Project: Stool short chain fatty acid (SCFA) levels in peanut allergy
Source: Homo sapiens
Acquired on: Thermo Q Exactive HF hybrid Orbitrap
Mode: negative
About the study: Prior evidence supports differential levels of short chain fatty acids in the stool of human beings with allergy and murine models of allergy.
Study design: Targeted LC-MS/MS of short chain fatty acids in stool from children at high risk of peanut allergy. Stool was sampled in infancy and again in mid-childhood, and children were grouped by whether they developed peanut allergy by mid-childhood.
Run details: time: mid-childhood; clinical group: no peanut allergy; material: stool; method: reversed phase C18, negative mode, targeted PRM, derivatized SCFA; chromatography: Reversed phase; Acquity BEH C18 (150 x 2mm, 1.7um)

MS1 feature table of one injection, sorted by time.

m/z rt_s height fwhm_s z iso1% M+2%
420.842 488 1.7e4 4 - - -
363.029 488 1.6e4 3 - - -
374.907 488 1.6e4 4 - - -
196.921 488 1.6e4 4 - - -
315.008 488 1.4e4 3 - - -
186.998 488 1.2e4 3 - - -
253.030 488 1.0e4 3 - - -
171.007 488 2.6e4 4 - - -
168.989 488 1.9e4 5 - - -
176.884 488 1.3e4 3 - - -
174.998 488 1.1e4 3 - - -
317.004 488 3.4e4 5 - - -
290.037 488 2.3e4 2 - - -
228.125 488 2.0e4 2 - - -
303.008 488 2.0e4 5 - - -
427.988 488 1.8e4 2 - - -
324.993 488 2.7e4 6 - - -
235.861 488 2.6e4 5 - - -
236.999 488 2.6e4 2 - - -
265.109 488 2.4e4 3 - - -
285.017 488 2.4e4 2 - - -
371.107 488 2.3e4 2 - - -
269.006 489 3.4e4 4 - - -
196.984 489 3.4e4 5 - - -
452.923 489 2.5e4 7 - - -
281.006 489 2.2e4 2 - - -
223.000 489 2.1e4 2 - - -
315.028 489 3.3e4 6 - - -
446.907 489 2.8e4 5 - - -
334.026 489 3.1e4 4 - - -
385.122 489 2.4e4 3 - - -
297.037 489 1.8e4 4 - - -
324.999 490 3.3e4 3 - - -
286.909 490 3.1e4 7 - - -
218.989 490 2.9e4 12 - - -
325.032 490 2.7e4 4 - - -
333.035 490 2.7e4 2 - - -
267.010 490 2.5e4 10 - - -
176.817 490 2.5e4 14 - - -
361.998 490 2.3e4 4 - - -
467.126 490 2.0e4 3 - - -
289.100 490 3.0e4 5 - - -
246.887 490 3.0e4 69 - - -
417.129 490 2.8e4 3 - - -
173.003 490 3.3e4 37 - - -
260.078 490 3.2e4 3 - - -
326.989 490 2.7e4 5 - - -
279.955 490 2.6e4 3 - - -
209.935 490 2.2e4 43 - - -
199.007 490 2.2e4 4 - - -
152.996 490 1.7e4 5 - - -
321.985 491 3.0e4 3 - - -
170.987 491 2.3e4 8 - - -
319.987 491 3.1e4 4 - - -
220.913 491 2.7e4 2 - - -
329.008 491 2.5e4 6 - - -
190.888 491 2.2e4 23 - - -
229.010 492 2.4e4 16 - - -
228.188 492 2.3e4 2 - - -
176.960 492 1.9e4 8 - - -
234.762 493 3.1e4 7 - - -
235.861 493 2.3e4 3 - - -
348.951 493 2.0e4 2 - - -
494.121 493 1.8e4 2 - - -
300.903 493 1.5e4 30 - - -
164.895 493 1.2e4 2 - - -
166.907 493 9.7e3 29 - - -
182.900 493 2.2e4 65 - - -
253.030 493 1.5e4 2 - - -
233.004 493 1.5e4 1 - - -
219.131 493 1.4e4 1 - - -
174.997 493 1.3e4 11 - - -
172.830 493 9.9e3 59 - - -
262.912 493 2.6e4 68 - - -
265.890 493 1.4e4 58 - - -
226.900 493 1.1e4 1 - - -
352.872 493 9.4e3 2 - - -
342.825 493 8.2e3 33 - - -
206.972 493 2.1e4 60 - - -
187.888 493 1.5e4 58 - - -
236.759 493 1.4e4 3 - - -
362.876 493 1.3e4 57 - - -
180.899 493 1.1e4 5 - - -
188.933 493 1.0e4 7 - - -
158.892 493 1.0e4 23 - - -
250.145 493 1.0e4 57 - - -
365.008 493 9.1e3 2 - - -
403.879 494 1.1e4 2 - - -
189.889 494 1.0e4 29 - - -
226.918 494 9.5e3 38 - - -
233.024 494 6.5e3 4 - - -
197.076 494 1.3e4 28 - - -
273.919 494 1.2e4 59 - - -
194.057 494 8.6e3 18 - - -
235.004 494 8.1e3 23 - - -
201.054 494 7.5e3 3 - - -
229.937 494 6.1e3 2 - - -
195.810 494 2.2e4 60 - - -
356.831 494 1.7e4 44 - - -
165.894 494 1.5e4 49 - - -
273.001 494 1.0e4 1 - - -
232.945 494 9.3e3 53 - - -
216.937 494 8.7e3 33 - - -
176.951 494 8.4e3 50 - - -
215.013 494 8.3e3 16 - - -
155.931 494 6.6e3 3 - - -
236.002 494 5.7e3 2 - - -
199.921 495 2.7e4 67 - - -
236.979 495 2.1e4 22 - - -
294.954 495 1.5e4 59 - - -
370.887 495 5.9e3 3 - - -
174.926 495 1.0e4 59 - - -
309.870 495 6.7e3 2 - - -
329.955 495 6.6e3 2 - - -
224.921 495 9.4e3 51 - - -
231.008 495 7.6e3 2 - - -
224.996 496 1.8e4 32 - - -
305.918 496 9.1e3 3 - - -
488.829 496 6.8e3 6 - - -
207.025 496 1.1e4 50 - - -
343.906 496 8.6e3 25 - - -
186.929 496 7.7e3 5 - - -
259.021 496 5.6e3 2 - - -
259.816 496 1.4e4 58 - - -
262.993 496 5.7e3 2 - - -
267.848 496 1.9e4 60 - - -
297.001 496 6.3e3 10 - - -
186.982 496 5.8e3 9 - - -
247.001 496 5.7e3 2 - - -
435.297 497 1.1e4 3 - - -
161.893 497 1.0e4 33 - - -
153.868 497 9.7e3 50 - - -
361.072 497 9.5e3 3 - - -
174.998 497 8.4e3 4 - - -
295.882 497 6.3e3 2 - - -
301.919 497 1.6e4 59 - - -
222.911 497 7.6e3 10 - - -
393.082 497 1.8e4 3 - - -
307.891 497 7.8e3 22 - - -
355.862 497 5.6e3 4 - - -
228.160 498 2.6e4 5 - - -
241.892 498 1.5e4 60 - - -
299.027 498 9.2e3 3 - - -
226.901 498 7.6e3 11 - - -
255.010 498 5.9e3 4 - - -
280.094 498 5.7e3 2 - - -
293.885 498 1.6e4 59 - - -
260.005 498 5.9e3 2 - - -
219.862 498 8.9e3 55 - - -
195.025 498 7.5e3 6 - - -
409.015 498 6.2e3 9 - - -
393.020 498 5.8e3 11 - - -
325.901 498 6.7e3 5 - - -
195.924 498 6.2e3 5 - - -
294.110 499 7.4e3 3 - - -
251.051 499 7.1e3 8 - - -
231.007 499 8.1e3 12 - - -
327.048 499 6.2e3 4 - - -
352.988 499 6.2e3 6 - - -
271.041 499 8.9e3 52 - - -
173.081 499 7.3e3 6 - - -
307.142 499 6.9e3 4 - - -
310.997 499 5.6e3 2 - - -
234.158 499 8.2e3 31 - - -
222.899 499 7.9e3 6 - - -
287.913 499 6.2e3 3 - - -
209.919 500 6.8e3 5 - - -
233.024 500 5.8e3 3 - - -
420.842 500 1.8e4 61 - - -
170.987 500 1.2e4 6 - - -
283.947 500 8.7e3 52 - - -
197.808 501 3.4e4 61 - - -
166.014 501 2.4e4 1 - - -
241.883 501 2.3e4 60 - - -
214.995 501 2.2e4 20 - - -
171.007 501 2.1e4 60 - - -
151.039 501 7.0e3 9 - - -
320.904 501 5.9e3 3 - - -
168.991 501 5.6e3 5 - - -
207.005 501 9.1e3 26 - - -
354.984 501 6.5e3 8 - - -
195.025 501 6.4e3 3 - - -
355.004 501 5.9e3 4 - - -
229.874 501 1.1e4 33 - - -
207.008 501 7.4e3 7 - - -
325.901 501 6.9e3 6 - - -
251.822 501 6.9e3 9 - - -
175.018 501 6.1e3 8 - - -
255.006 501 6.0e3 7 - - -
352.872 501 5.7e3 9 - - -
213.873 502 6.8e3 3 - - -
355.862 502 7.2e3 4 - - -
258.916 502 1.6e4 48 - - -
352.175 502 9.8e3 2 - - -
233.947 502 9.0e3 21 - - -
382.999 502 6.5e3 8 - - -
181.011 502 6.0e3 4 - - -
256.847 502 9.1e3 41 - - -
213.113 502 8.2e3 8 - - -
185.027 502 5.8e3 3 - - -
